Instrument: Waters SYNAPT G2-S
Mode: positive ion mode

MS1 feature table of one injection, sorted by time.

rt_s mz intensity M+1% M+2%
299 364.317 8.4e2 - -
299 191.023 7.1e2 - -
300 673.331 1.0e3 - -
300 371.323 9.5e2 - -
300 349.327 9.4e2 - -
300 468.384 9.1e2 - -
300 533.344 8.5e2 - -
300 259.281 8.3e2 - -
301 160.901 1.4e3 - -
301 713.329 9.8e2 - -
301 669.304 9.8e2 - -
301 219.186 7.3e2 - -
302 410.282 1.4e3 - -
302 349.178 1.4e3 - -
302 479.271 1.1e3 - -
302 457.301 9.8e2 - -
303 465.259 1.5e3 - -
303 489.314 1.1e3 - -
303 443.230 9.0e2 - -
304 553.313 1.5e3 - -
304 195.122 9.0e2 - -
306 585.283 1.4e3 - -
306 400.250 1.0e3 - -
307 806.228 1.1e3 - -
310 444.329 1.3e3 - -
311 497.236 2.1e3 - -
311 465.257 1.2e3 - -
313 381.077 1.6e3 - -
315 734.141 2.4e3 - -
315 541.259 1.7e3 - -
324 130.159 3.0e3 - -
328 133.087 6.3e3 - -
368 455.114 2.2e3 - -
369 212.237 4.0e3 - -
375 675.194 4.9e3 - -
379 428.372 2.0e3 - -
379 177.112 1.3e3 - -
380 150.113 6.5e3 - -
380 430.385 1.7e3 - -
381 415.252 1.7e3 - -
382 348.324 2.8e3 - -
383 334.337 4.7e3 - -
383 585.284 1.3e3 - -
384 437.311 2.0e3 - -
384 476.304 1.6e3 - -
385 104.107 3.4e3 - -
385 432.278 1.8e3 - -
387 240.268 5.8e3 - -
387 541.258 1.7e3 - -
387 362.368 1.2e3 - -
389 753.212 1.9e3 - -
389 429.237 1.8e3 - -
391 327.204 2.1e3 - -
392 320.294 1.7e3 - -
393 176.875 4.3e3 - -
393 177.112 1.4e3 - -
394 608.378 1.6e3 - -
395 734.135 2.3e3 - -
395 564.355 1.7e3 - -
395 399.249 1.2e3 - -
396 629.309 1.3e3 - -
397 349.182 1.3e3 - -
398 519.177 1.1e3 - -
398 362.368 1.0e3 - -
399 716.430 1.3e3 - -
400 410.284 1.8e3 - -
400 606.366 1.4e3 - -
402 321.253 1.5e3 - -
402 585.286 1.4e3 - -
402 269.185 1.1e3 - -
403 371.226 2.2e3 - -
403 541.258 1.8e3 - -
403 318.278 1.6e3 - -
404 343.295 1.4e3 - -
404 310.213 1.4e3 - -
404 149.024 1.2e3 - -
405 196.878 3.6e3 - -
405 402.355 2.2e3 - -
405 457.268 2.0e3 - -
407 675.203 3.8e3 - -
407 476.304 1.9e3 - -
408 430.386 1.7e3 - -
408 214.849 1.3e3 - -
408 652.406 1.2e3 - -
409 509.284 1.6e3 - -
409 347.312 1.4e3 - -
410 564.357 1.8e3 - -
410 532.381 1.1e3 - -
410 393.208 1.0e3 - -
411 560.323 9.6e2 - -
414 327.200 2.6e3 - -
414 581.254 1.2e3 - -
417 650.391 1.6e3 - -
417 399.249 1.6e3 - -
418 179.036 2.0e3 - -
419 251.175 2.3e3 - -
420 283.174 1.9e3 - -
420 488.354 1.4e3 - -
420 584.354 1.3e3 - -
420 269.186 1.2e3 - -
